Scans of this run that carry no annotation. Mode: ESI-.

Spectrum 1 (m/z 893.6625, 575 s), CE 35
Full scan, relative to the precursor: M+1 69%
92.000 : 479 | 115.896 : 528 | 157.953 : 758 | 175.956 : 746 | 542.819 : 909 | 616.419 : 910 | 661.729 : 999 | 787.677 : 937

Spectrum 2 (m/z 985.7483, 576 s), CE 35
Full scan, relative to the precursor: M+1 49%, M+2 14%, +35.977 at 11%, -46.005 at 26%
120.919 : 176 | 142.995 : 221 | 161.849 : 227 | 178.145 : 253 | 196.247 : 290 | 255.232 : 616 | 281.247 : 999 | 283.262 : 357 | 326.019 : 362 | 386.726 : 299 | 473.948 : 302 | 561.270 : 293 | 707.899 : 299 | 769.540 : 284 | 771.206 : 322

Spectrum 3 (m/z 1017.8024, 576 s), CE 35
102.943 : 65 | 138.970 : 81 | 142.840 : 80 | 147.043 : 94 | 156.924 : 95 | 195.892 : 101 | 218.039 : 92 | 249.149 : 114 | 255.231 : 375 | 281.247 : 999 | 283.263 : 179 | 686.214 : 116 | 741.353 : 116 | 825.660 : 256 | 853.652 : 460 | 914.058 : 118 | 935.730 : 187 | 953.737 : 240

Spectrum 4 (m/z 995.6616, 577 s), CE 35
103.866 : 142 | 112.985 : 904 | 155.107 : 181 | 166.012 : 190 | 169.896 : 150 | 180.972 : 245 | 206.073 : 181 | 214.066 : 174 | 236.942 : 172 | 255.232 : 296 | 281.247 : 999 | 283.263 : 702 | 320.133 : 205 | 327.215 : 224 | 601.524 : 169 | 628.699 : 193 | 686.494 : 204 | 799.667 : 694

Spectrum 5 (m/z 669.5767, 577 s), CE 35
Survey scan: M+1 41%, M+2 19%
128.984 : 834 | 143.976 : 825 | 145.885 : 785 | 163.003 : 802 | 197.036 : 921 | 321.043 : 837 | 387.405 : 873 | 460.198 : 855 | 471.413 : 999 | 483.488 : 875 | 544.740 : 876 | 624.040 : 879 | 635.464 : 951

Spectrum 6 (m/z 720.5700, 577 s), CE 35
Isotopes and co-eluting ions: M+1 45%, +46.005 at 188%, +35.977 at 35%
103.909 : 77 | 108.045 : 82 | 112.986 : 488 | 158.012 : 78 | 215.166 : 86 | 279.089 : 74 | 288.198 : 428 | 306.208 : 473 | 317.767 : 80 | 592.709 : 93 | 628.524 : 172 | 651.272 : 80 | 656.556 : 143 | 674.369 : 101 | 674.558 : 999

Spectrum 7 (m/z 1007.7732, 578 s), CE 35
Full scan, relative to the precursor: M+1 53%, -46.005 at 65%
100.983 : 239 | 103.125 : 215 | 135.162 : 331 | 147.925 : 304 | 194.236 : 378 | 232.853 : 398 | 281.247 : 999 | 481.225 : 397 | 495.471 : 410 | 535.315 : 519 | 552.396 : 452 | 845.567 : 438 | 943.955 : 485 | 959.112 : 517

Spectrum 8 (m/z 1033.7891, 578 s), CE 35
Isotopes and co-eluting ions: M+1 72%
112.985 : 463 | 124.835 : 415 | 178.904 : 509 | 184.081 : 501 | 228.278 : 663 | 265.875 : 540 | 281.247 : 999 | 364.245 : 623 | 528.385 : 788 | 607.974 : 680 | 700.618 : 608

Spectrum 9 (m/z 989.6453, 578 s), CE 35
106.034 : 19 | 108.114 : 25 | 118.965 : 61 | 127.075 : 26 | 146.960 : 526 | 162.918 : 32 | 174.955 : 999 | 178.162 : 40 | 203.106 : 71 | 214.143 : 44 | 219.080 : 35 | 255.231 : 67 | 281.247 : 154 | 290.197 : 39 | 293.056 : 37 | 393.835 : 44 | 474.667 : 45 | 943.784 : 109

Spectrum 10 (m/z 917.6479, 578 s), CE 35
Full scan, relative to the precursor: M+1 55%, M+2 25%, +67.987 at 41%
98.946 : 223 | 102.956 : 912 | 183.100 : 373 | 192.970 : 394 | 330.063 : 449 | 335.916 : 506 | 572.054 : 393 | 593.284 : 426 | 693.071 : 427 | 799.665 : 999 | 860.221 : 438 | 878.749 : 423

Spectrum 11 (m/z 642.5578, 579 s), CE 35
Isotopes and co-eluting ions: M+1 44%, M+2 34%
130.840 : 106 | 153.827 : 106 | 177.230 : 96 | 238.036 : 116 | 252.112 : 101 | 297.165 : 98 | 311.254 : 98 | 351.234 : 120 | 368.364 : 114 | 401.277 : 112 | 411.838 : 112 | 463.272 : 243 | 464.274 : 812 | 505.318 : 162 | 506.322 : 776 | 541.848 : 109 | 596.371 : 999

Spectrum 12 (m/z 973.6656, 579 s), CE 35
102.988 : 64 | 105.137 : 76 | 130.983 : 272 | 158.978 : 466 | 221.011 : 123 | 281.247 : 299 | 618.633 : 131 | 776.553 : 135 | 777.550 : 400 | 794.559 : 200 | 795.560 : 999 | 867.640 : 200 | 909.640 : 128 | 927.727 : 179

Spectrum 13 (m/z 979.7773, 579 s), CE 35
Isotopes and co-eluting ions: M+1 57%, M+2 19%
112.142 : 94 | 112.965 : 83 | 142.020 : 99 | 148.010 : 94 | 164.926 : 305 | 171.993 : 107 | 259.916 : 119 | 269.247 : 168 | 281.247 : 221 | 283.262 : 194 | 403.790 : 130 | 480.160 : 154 | 639.691 : 145 | 767.310 : 135 | 789.694 : 152 | 801.567 : 174 | 933.667 : 999

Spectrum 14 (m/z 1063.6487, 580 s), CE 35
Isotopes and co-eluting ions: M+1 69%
112.985 : 999 | 115.857 : 238 | 134.949 : 251 | 161.212 : 276 | 236.948 : 279 | 264.987 : 333 | 353.704 : 315 | 370.367 : 340 | 514.607 : 330

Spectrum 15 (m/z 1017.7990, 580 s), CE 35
112.985 : 80 | 135.877 : 68 | 197.856 : 103 | 255.232 : 229 | 281.247 : 999 | 283.263 : 153 | 333.242 : 119 | 672.779 : 122 | 702.200 : 116 | 804.356 : 117 | 825.658 : 222 | 853.653 : 250 | 953.745 : 290

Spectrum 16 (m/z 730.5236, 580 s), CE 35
136.002 : 40 | 177.781 : 35 | 177.872 : 43 | 184.044 : 76 | 288.710 : 45 | 375.240 : 154 | 435.411 : 37 | 447.280 : 131 | 462.288 : 999 | 480.296 : 67 | 552.339 : 882 | 558.413 : 190 | 593.634 : 39 | 594.386 : 673 | 684.436 : 993 | 685.558 : 44

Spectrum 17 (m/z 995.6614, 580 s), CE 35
112.985 : 999 | 180.972 : 268 | 205.918 : 104 | 226.266 : 105 | 281.247 : 833 | 283.263 : 296 | 413.269 : 122 | 489.032 : 110 | 799.667 : 854 | 990.471 : 123

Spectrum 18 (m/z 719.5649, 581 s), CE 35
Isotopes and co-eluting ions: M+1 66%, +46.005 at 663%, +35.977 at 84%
162.973 : 183 | 288.196 : 230 | 315.339 : 208 | 381.064 : 197 | 401.133 : 217 | 406.357 : 208 | 442.299 : 218 | 516.388 : 232 | 628.016 : 220 | 628.525 : 716 | 670.338 : 223 | 674.564 : 999

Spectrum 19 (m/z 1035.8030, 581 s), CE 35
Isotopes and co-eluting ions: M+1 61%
112.985 : 999 | 115.046 : 502 | 134.961 : 624 | 155.968 : 691 | 168.134 : 699 | 281.248 : 894 | 395.302 : 891 | 898.348 : 936 | 905.015 : 905

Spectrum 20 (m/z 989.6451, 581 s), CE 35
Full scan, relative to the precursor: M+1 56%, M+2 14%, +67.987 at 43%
118.966 : 74 | 146.960 : 421 | 156.139 : 40 | 174.955 : 999 | 179.917 : 40 | 189.007 : 60 | 224.963 : 40 | 233.810 : 42 | 278.198 : 50 | 281.247 : 102 | 284.043 : 52 | 312.929 : 47 | 425.013 : 51 | 494.195 : 45 | 699.490 : 48 | 788.713 : 55 | 943.788 : 99

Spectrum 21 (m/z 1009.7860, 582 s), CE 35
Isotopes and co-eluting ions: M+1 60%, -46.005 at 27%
102.048 : 210 | 149.085 : 249 | 281.247 : 999 | 437.997 : 390 | 547.070 : 434 | 614.025 : 421 | 616.753 : 405 | 639.623 : 383

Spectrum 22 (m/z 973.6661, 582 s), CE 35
112.942 : 70 | 130.983 : 253 | 133.983 : 86 | 144.035 : 84 | 149.060 : 141 | 153.945 : 91 | 158.977 : 217 | 255.231 : 124 | 265.298 : 115 | 281.247 : 328 | 318.028 : 111 | 390.416 : 127 | 523.015 : 117 | 777.551 : 544 | 794.559 : 352 | 795.561 : 999 | 927.728 : 287

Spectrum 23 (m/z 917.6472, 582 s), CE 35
102.956 : 870 | 125.949 : 536 | 137.823 : 593 | 221.934 : 729 | 247.278 : 805 | 289.811 : 775 | 327.355 : 677 | 406.045 : 732 | 409.702 : 671 | 799.671 : 999

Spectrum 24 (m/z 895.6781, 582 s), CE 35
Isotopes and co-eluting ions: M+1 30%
92.128 : 89 | 108.020 : 97 | 114.874 : 89 | 114.879 : 120 | 271.152 : 183 | 326.815 : 151 | 446.990 : 162 | 482.338 : 159 | 588.028 : 156 | 608.725 : 165 | 662.297 : 180 | 804.485 : 172 | 849.572 : 999

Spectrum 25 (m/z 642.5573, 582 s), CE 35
91.874 : 118 | 95.114 : 110 | 111.877 : 122 | 184.028 : 114 | 223.125 : 114 | 243.929 : 123 | 408.220 : 116 | 417.241 : 135 | 463.271 : 274 | 464.274 : 908 | 470.345 : 118 | 505.319 : 200 | 506.321 : 699 | 563.196 : 130 | 596.371 : 999

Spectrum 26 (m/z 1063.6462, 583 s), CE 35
108.952 : 507 | 112.985 : 999 | 160.946 : 566 | 197.222 : 538 | 622.536 : 687

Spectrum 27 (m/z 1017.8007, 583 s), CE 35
112.985 : 77 | 222.914 : 84 | 255.231 : 216 | 269.974 : 73 | 281.247 : 999 | 283.262 : 154 | 309.278 : 91 | 392.466 : 82 | 495.785 : 79 | 496.496 : 98 | 656.895 : 80 | 825.657 : 217 | 853.653 : 130 | 919.240 : 87 | 928.005 : 84 | 935.730 : 121 | 953.739 : 232 | 958.302 : 87

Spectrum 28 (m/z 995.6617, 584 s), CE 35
112.985 : 330 | 116.029 : 89 | 124.945 : 93 | 147.911 : 139 | 159.147 : 132 | 170.053 : 122 | 171.865 : 119 | 184.042 : 142 | 207.133 : 137 | 281.247 : 999 | 283.263 : 527 | 334.320 : 130 | 482.077 : 161 | 668.386 : 155 | 799.668 : 280

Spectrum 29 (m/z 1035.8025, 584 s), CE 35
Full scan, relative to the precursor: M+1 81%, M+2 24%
103.983 : 241 | 104.958 : 278 | 112.985 : 445 | 113.149 : 274 | 138.147 : 315 | 170.089 : 397 | 189.053 : 332 | 189.936 : 328 | 281.247 : 999 | 541.510 : 422 | 552.446 : 469

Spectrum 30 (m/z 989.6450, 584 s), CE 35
104.092 : 141 | 104.905 : 146 | 108.934 : 128 | 122.069 : 133 | 146.961 : 445 | 149.094 : 165 | 157.905 : 183 | 174.955 : 897 | 235.186 : 190 | 237.148 : 194 | 281.247 : 429 | 943.784 : 999

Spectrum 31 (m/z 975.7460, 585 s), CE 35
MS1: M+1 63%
109.884 : 106 | 112.885 : 109 | 114.060 : 99 | 128.055 : 120 | 132.916 : 109 | 155.866 : 124 | 176.134 : 156 | 185.956 : 163 | 188.124 : 143 | 281.247 : 999 | 283.263 : 204 | 296.002 : 164 | 309.205 : 194 | 410.464 : 160 | 439.910 : 168 | 554.773 : 165 | 797.560 : 251 | 929.743 : 304

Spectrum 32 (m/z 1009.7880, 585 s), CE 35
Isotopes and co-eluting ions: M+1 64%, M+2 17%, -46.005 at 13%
139.137 : 193 | 251.297 : 247 | 255.231 : 305 | 281.247 : 999 | 283.263 : 571 | 369.260 : 273 | 379.372 : 262 | 453.753 : 335 | 544.991 : 275 | 824.260 : 298

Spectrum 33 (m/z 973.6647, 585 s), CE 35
136.891 : 93 | 140.906 : 116 | 154.886 : 112 | 168.148 : 109 | 183.158 : 106 | 225.182 : 149 | 233.043 : 130 | 258.088 : 126 | 281.248 : 347 | 496.055 : 157 | 646.843 : 150 | 777.549 : 361 | 794.556 : 246 | 795.559 : 999 | 817.079 : 150 | 909.647 : 205 | 927.728 : 365

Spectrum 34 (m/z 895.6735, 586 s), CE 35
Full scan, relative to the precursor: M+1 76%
92.873 : 73 | 97.920 : 88 | 117.962 : 114 | 172.986 : 120 | 279.977 : 147 | 320.941 : 153 | 348.121 : 171 | 444.977 : 176 | 849.573 : 999

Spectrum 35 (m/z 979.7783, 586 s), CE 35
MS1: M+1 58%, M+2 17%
136.146 : 65 | 275.225 : 73 | 281.247 : 212 | 282.251 : 94 | 283.263 : 206 | 286.132 : 74 | 442.947 : 81 | 490.502 : 89 | 544.710 : 90 | 801.565 : 116 | 815.790 : 86 | 933.668 : 999

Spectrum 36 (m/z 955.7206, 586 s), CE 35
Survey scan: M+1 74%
155.192 : 32 | 217.782 : 34 | 281.248 : 58 | 288.195 : 58 | 306.206 : 52 | 336.815 : 37 | 356.668 : 40 | 359.033 : 43 | 543.847 : 45 | 566.208 : 38 | 645.492 : 51 | 687.483 : 45 | 711.568 : 43 | 759.521 : 85 | 777.544 : 432 | 802.579 : 71 | 819.582 : 211 | 909.646 : 999

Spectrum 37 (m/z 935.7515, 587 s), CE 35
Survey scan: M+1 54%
101.026 : 440 | 106.977 : 408 | 119.138 : 486 | 122.004 : 592 | 165.995 : 671 | 200.941 : 687 | 219.821 : 669 | 229.740 : 685 | 290.141 : 707 | 401.848 : 864 | 491.375 : 722 | 679.852 : 999

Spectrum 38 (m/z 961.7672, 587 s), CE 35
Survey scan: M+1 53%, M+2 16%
103.060 : 397 | 115.052 : 417 | 121.083 : 414 | 126.934 : 446 | 136.846 : 448 | 148.074 : 518 | 150.979 : 461 | 268.133 : 592 | 281.248 : 999 | 320.042 : 717 | 643.597 : 775 | 702.413 : 666 | 755.752 : 713 | 961.763 : 965

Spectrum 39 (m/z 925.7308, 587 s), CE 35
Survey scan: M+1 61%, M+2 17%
97.064 : 229 | 112.985 : 884 | 131.925 : 302 | 183.048 : 344 | 230.783 : 372 | 255.231 : 721 | 281.247 : 593 | 297.358 : 442 | 328.746 : 412 | 537.308 : 546 | 683.174 : 521 | 705.492 : 664 | 747.541 : 822 | 819.584 : 999 | 822.218 : 423 | 869.906 : 428

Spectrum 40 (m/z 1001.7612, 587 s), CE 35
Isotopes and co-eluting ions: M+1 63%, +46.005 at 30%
104.872 : 128 | 154.874 : 190 | 199.139 : 193 | 201.934 : 221 | 247.909 : 209 | 281.247 : 999 | 340.959 : 228 | 376.383 : 208 | 386.317 : 242 | 547.142 : 252 | 937.746 : 497 | 955.775 : 233

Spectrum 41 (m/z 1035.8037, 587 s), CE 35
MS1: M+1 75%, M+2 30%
112.985 : 301 | 117.867 : 157 | 281.247 : 999 | 307.026 : 300 | 378.668 : 247 | 705.429 : 232 | 769.367 : 240 | 1035.795 : 321

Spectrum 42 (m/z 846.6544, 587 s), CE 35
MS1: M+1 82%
89.888 : 79 | 94.056 : 83 | 110.921 : 129 | 128.173 : 136 | 153.152 : 166 | 162.895 : 142 | 301.261 : 177 | 311.316 : 179 | 339.781 : 184 | 525.767 : 198 | 690.424 : 192 | 722.064 : 190 | 846.657 : 999

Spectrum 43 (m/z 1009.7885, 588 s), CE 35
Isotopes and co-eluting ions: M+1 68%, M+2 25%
132.013 : 183 | 154.100 : 223 | 170.181 : 152 | 209.851 : 189 | 255.232 : 440 | 281.247 : 999 | 296.087 : 208 | 296.273 : 186 | 370.454 : 214 | 730.833 : 205 | 998.589 : 231

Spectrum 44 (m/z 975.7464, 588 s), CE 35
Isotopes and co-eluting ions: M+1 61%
102.045 : 124 | 143.064 : 148 | 185.976 : 162 | 255.231 : 221 | 275.225 : 181 | 281.247 : 999 | 283.263 : 318 | 292.720 : 250 | 447.350 : 193 | 746.074 : 225 | 797.561 : 275

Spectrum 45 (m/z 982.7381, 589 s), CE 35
102.956 : 279 | 118.035 : 359 | 118.939 : 349 | 119.875 : 401 | 124.115 : 470 | 175.159 : 513 | 176.178 : 469 | 255.232 : 999 | 276.795 : 534 | 281.247 : 769 | 340.145 : 565 | 697.966 : 721 | 706.134 : 585 | 793.605 : 616 | 794.890 : 680 | 937.672 : 843 | 958.738 : 666

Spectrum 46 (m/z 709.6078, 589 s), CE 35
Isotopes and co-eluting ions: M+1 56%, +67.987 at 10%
111.030 : 771 | 112.986 : 999 | 161.974 : 791 | 262.059 : 717 | 371.034 : 740 | 677.836 : 879

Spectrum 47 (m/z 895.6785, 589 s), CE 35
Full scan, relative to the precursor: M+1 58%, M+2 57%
108.035 : 162 | 110.031 : 154 | 177.119 : 212 | 268.270 : 225 | 698.827 : 245 | 849.577 : 999

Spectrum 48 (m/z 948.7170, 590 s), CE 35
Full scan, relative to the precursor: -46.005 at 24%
129.026 : 409 | 133.005 : 466 | 135.140 : 458 | 135.844 : 430 | 152.962 : 471 | 264.992 : 590 | 291.034 : 708 | 299.261 : 600 | 783.047 : 742 | 902.719 : 999

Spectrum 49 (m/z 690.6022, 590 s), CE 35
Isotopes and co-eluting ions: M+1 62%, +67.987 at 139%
125.880 : 169 | 138.130 : 157 | 138.844 : 156 | 229.013 : 171 | 266.248 : 217 | 315.984 : 195 | 388.347 : 192 | 456.703 : 186 | 500.651 : 174 | 554.336 : 308 | 575.055 : 180 | 614.585 : 999

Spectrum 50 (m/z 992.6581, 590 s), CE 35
109.881 : 261 | 112.985 : 468 | 174.955 : 298 | 281.247 : 999 | 282.251 : 535 | 343.288 : 321 | 475.518 : 372 | 626.869 : 354 | 784.470 : 380 | 813.676 : 389 | 884.526 : 359 | 936.131 : 442

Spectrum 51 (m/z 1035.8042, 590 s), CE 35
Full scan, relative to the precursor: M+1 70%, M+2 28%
112.942 : 105 | 112.985 : 212 | 124.951 : 116 | 154.099 : 189 | 177.920 : 173 | 182.927 : 140 | 197.173 : 142 | 269.174 : 186 | 281.247 : 999 | 337.200 : 146 | 377.841 : 171 | 384.412 : 168 | 411.126 : 158 | 460.315 : 162 | 582.902 : 166 | 653.812 : 191 | 901.663 : 186 | 1007.765 : 168

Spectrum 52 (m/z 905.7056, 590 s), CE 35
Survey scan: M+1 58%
93.951 : 284 | 132.822 : 463 | 132.979 : 461 | 231.841 : 587 | 403.070 : 639 | 480.270 : 654 | 727.588 : 999 | 749.643 : 612 | 804.023 : 670 | 834.845 : 668

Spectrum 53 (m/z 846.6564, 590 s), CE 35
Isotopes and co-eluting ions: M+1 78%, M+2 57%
102.110 : 114 | 118.970 : 113 | 179.862 : 156 | 318.352 : 177 | 529.924 : 213 | 633.393 : 206 | 718.860 : 196 | 846.654 : 999

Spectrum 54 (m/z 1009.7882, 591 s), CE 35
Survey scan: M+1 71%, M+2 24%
123.064 : 199 | 136.827 : 216 | 140.139 : 200 | 154.099 : 269 | 160.174 : 198 | 229.168 : 259 | 238.740 : 266 | 255.232 : 705 | 259.116 : 274 | 269.174 : 488 | 281.247 : 999 | 283.262 : 324 | 288.023 : 294 | 314.981 : 279 | 416.702 : 307 | 507.966 : 276 | 626.733 : 298 | 802.624 : 301

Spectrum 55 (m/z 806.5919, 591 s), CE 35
100.933 : 105 | 115.920 : 48 | 130.983 : 11 | 158.975 : 99 | 610.510 : 35 | 627.519 : 270 | 628.521 : 999 | 742.608 : 25 | 760.617 : 482

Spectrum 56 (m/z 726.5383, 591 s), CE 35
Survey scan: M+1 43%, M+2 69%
96.078 : 504 | 110.120 : 531 | 112.986 : 999 | 219.041 : 511 | 221.273 : 585 | 349.280 : 587 | 424.370 : 579 | 477.037 : 562 | 663.202 : 571 | 703.611 : 566 | 710.117 : 693

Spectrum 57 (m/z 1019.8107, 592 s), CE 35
109.877 : 227 | 112.985 : 635 | 115.111 : 215 | 129.049 : 265 | 149.878 : 345 | 155.029 : 369 | 175.129 : 302 | 178.958 : 321 | 225.167 : 328 | 275.999 : 399 | 281.247 : 999 | 309.278 : 561 | 672.460 : 388

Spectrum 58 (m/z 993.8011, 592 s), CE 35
106.850 : 75 | 112.984 : 105 | 115.992 : 67 | 153.090 : 105 | 167.107 : 102 | 252.837 : 115 | 281.247 : 999 | 283.262 : 679 | 296.223 : 116 | 298.880 : 106 | 311.173 : 116 | 420.726 : 121 | 592.324 : 103 | 657.102 : 109 | 672.544 : 114 | 801.286 : 115 | 830.303 : 119

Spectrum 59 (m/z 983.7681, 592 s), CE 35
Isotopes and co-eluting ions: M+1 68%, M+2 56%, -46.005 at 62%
109.884 : 315 | 113.026 : 378 | 160.088 : 538 | 255.232 : 599 | 293.238 : 598 | 728.649 : 618 | 730.651 : 531 | 937.671 : 750 | 983.758 : 999

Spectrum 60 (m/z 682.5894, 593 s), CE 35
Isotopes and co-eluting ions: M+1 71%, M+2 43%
85.103 : 69 | 217.856 : 91 | 347.323 : 68 | 394.923 : 74 | 682.588 : 999

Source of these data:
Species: Homo sapiens
Instrument: Obitrap ID-X Tribrid
Study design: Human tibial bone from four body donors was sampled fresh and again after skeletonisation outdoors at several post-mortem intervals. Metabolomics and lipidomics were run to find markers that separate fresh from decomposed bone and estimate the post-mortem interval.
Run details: decomposition stage: Skeletonised; material: tibial bone; time: 872 days post-mortem; method: HILIC, negative ESI, metabolomics; clinical group: deceased body donor
Dataset: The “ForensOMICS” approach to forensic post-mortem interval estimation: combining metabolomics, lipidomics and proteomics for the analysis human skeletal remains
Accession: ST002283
